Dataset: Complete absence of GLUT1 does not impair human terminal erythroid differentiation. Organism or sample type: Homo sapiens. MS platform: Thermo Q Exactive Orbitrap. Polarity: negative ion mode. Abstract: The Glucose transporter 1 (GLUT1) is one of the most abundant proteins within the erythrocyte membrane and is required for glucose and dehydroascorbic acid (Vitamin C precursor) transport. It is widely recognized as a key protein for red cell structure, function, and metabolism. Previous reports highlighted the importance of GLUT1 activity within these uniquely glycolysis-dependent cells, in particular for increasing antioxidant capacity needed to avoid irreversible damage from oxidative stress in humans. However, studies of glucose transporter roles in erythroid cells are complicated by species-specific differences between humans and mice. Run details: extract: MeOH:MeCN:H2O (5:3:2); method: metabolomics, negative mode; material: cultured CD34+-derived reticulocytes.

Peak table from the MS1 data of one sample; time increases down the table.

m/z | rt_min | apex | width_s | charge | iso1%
179.037 | 3.73 | 2.7e4 | 3 | - | -
229.107 | 3.73 | 2.6e4 | 5 | - | -
118.898 | 3.73 | 2.6e4 | 3 | - | -
159.040 | 3.73 | 2.5e4 | 3 | - | -
229.071 | 3.73 | 2.5e4 | 2 | - | -
259.118 | 3.73 | 2.5e4 | 5 | - | -
868.487 | 3.73 | 2.3e4 | 4 | - | -
203.092 | 3.73 | 2.3e4 | 2 | - | -
129.018 | 3.73 | 2.2e4 | 11 | - | -
130.049 | 3.73 | 2.2e4 | 8 | - | -
169.065 | 3.73 | 2.1e4 | 7 | - | -
175.060 | 3.73 | 2.0e4 | 6 | - | -
217.071 | 3.73 | 1.9e4 | 4 | - | -
257.139 | 3.73 | 1.9e4 | 5 | - | -
217.107 | 3.73 | 1.8e4 | 3 | - | -
144.065 | 3.73 | 1.8e4 | 4 | - | -
273.134 | 3.73 | 1.7e4 | 6 | - | -
746.138 | 3.73 | 1.3e4 | 6 | - | -
243.087 | 3.73 | 1.2e4 | 2 | - | -
165.018 | 3.74 | 5.7e4 | 6 | - | -
183.044 | 3.74 | 5.7e4 | 6 | - | -
170.045 | 3.74 | 5.5e4 | 2 | - | -
85.028 | 3.74 | 5.5e4 | 4 | - | -
129.054 | 3.74 | 5.4e4 | 15 | - | -
93.000 | 3.74 | 5.0e4 | 6 | - | -
173.044 | 3.74 | 4.6e4 | 5 | - | -
101.023 | 3.74 | 3.5e4 | 7 | - | -
171.065 | 3.74 | 3.3e4 | 5 | - | -
315.893 | 3.74 | 3.1e4 | 5 | - | -
98.023 | 3.74 | 3.1e4 | 8 | - | -
278.184 | 3.74 | 2.6e4 | 9 | - | -
185.081 | 3.74 | 2.6e4 | 8 | - | -
125.898 | 3.74 | 2.3e4 | 2 | - | -
195.044 | 3.74 | 2.2e4 | 7 | - | -
189.076 | 3.74 | 2.2e4 | 4 | - | -
163.060 | 3.74 | 2.1e4 | 9 | - | -
87.043 | 3.74 | 1.8e4 | 5 | - | -
159.101 | 3.74 | 1.7e4 | 6 | - | -
203.055 | 3.74 | 1.7e4 | 4 | - | -
174.040 | 3.74 | 1.6e4 | 2 | - | -
257.939 | 3.74 | 1.6e4 | 3 | - | -
185.154 | 3.74 | 1.6e4 | 15 | - | -
258.920 | 3.74 | 1.5e4 | 2 | - | -
131.033 | 3.75 | 6.1e4 | 4 | - | -
72.991 | 3.75 | 5.8e4 | 6 | - | -
115.039 | 3.75 | 5.7e4 | 8 | - | -
743.139 | 3.75 | 5.6e4 | 8 | 1 | 65
115.075 | 3.75 | 5.4e4 | 8 | - | -
199.169 | 3.75 | 4.9e4 | 9 | - | -
161.044 | 3.75 | 4.9e4 | 5 | - | -
201.112 | 3.75 | 4.2e4 | 3 | - | -
121.942 | 3.75 | 3.7e4 | 2 | - | -
224.027 | 3.75 | 3.7e4 | 10 | - | -
176.894 | 3.75 | 3.4e4 | 7 | - | -
104.952 | 3.75 | 3.3e4 | 2 | - | -
225.024 | 3.75 | 2.9e4 | 11 | - | -
159.029 | 3.75 | 2.8e4 | 8 | - | -
144.922 | 3.75 | 2.8e4 | 3 | - | -
131.070 | 3.75 | 2.5e4 | 11 | - | -
114.055 | 3.75 | 2.4e4 | 4 | - | -
128.958 | 3.75 | 2.3e4 | 3 | - | -
147.019 | 3.75 | 2.3e4 | 3 | - | -
173.117 | 3.75 | 2.2e4 | 9 | - | -
213.185 | 3.75 | 2.0e4 | 10 | - | -
118.028 | 3.75 | 1.8e4 | 4 | - | -
848.485 | 3.75 | 1.8e4 | 4 | - | -
163.002 | 3.75 | 1.6e4 | 3 | - | -
110.023 | 3.75 | 1.4e4 | 5 | - | -
112.002 | 3.75 | 1.3e4 | 5 | - | -
143.106 | 3.75 | 5.9e4 | 7 | - | -
212.925 | 3.75 | 5.9e4 | 2 | - | -
157.086 | 3.75 | 5.7e4 | 14 | - | -
156.990 | 3.75 | 4.9e4 | 6 | - | -
240.058 | 3.75 | 4.5e4 | 12 | - | -
130.086 | 3.75 | 4.4e4 | 5 | - | -
595.121 | 3.75 | 4.2e4 | 8 | 1 | 35
153.867 | 3.75 | 4.0e4 | 2 | - | -
461.116 | 3.75 | 3.3e4 | 10 | 1 | 38
142.974 | 3.75 | 3.3e4 | 5 | - | -
174.886 | 3.75 | 3.2e4 | 7 | - | -
109.039 | 3.75 | 2.6e4 | 3 | - | -
201.905 | 3.75 | 2.4e4 | 3 | - | -
161.034 | 3.75 | 2.3e4 | 6 | - | -
243.160 | 3.75 | 2.1e4 | 9 | - | -
236.992 | 3.75 | 2.1e4 | 2 | - | -
145.086 | 3.75 | 2.0e4 | 8 | - | -
229.144 | 3.75 | 1.9e4 | 3 | - | -
315.181 | 3.75 | 1.7e4 | 2 | - | -
733.550 | 3.75 | 1.7e4 | 2 | - | -
100.002 | 3.75 | 1.6e4 | 3 | - | -
135.044 | 3.75 | 1.4e4 | 7 | - | -
482.254 | 3.76 | 5.9e4 | 2 | 2 | 56
125.899 | 3.76 | 4.2e4 | 2 | - | -
190.013 | 3.76 | 3.2e4 | 4 | - | -
261.025 | 3.76 | 2.7e4 | 4 | - | -
164.926 | 3.76 | 2.4e4 | 2 | - | -
242.176 | 3.76 | 2.3e4 | 7 | - | -
540.330 | 3.76 | 2.1e4 | 2 | - | -
122.023 | 3.76 | 1.9e4 | 11 | - | -
103.038 | 3.76 | 1.6e4 | 5 | - | -
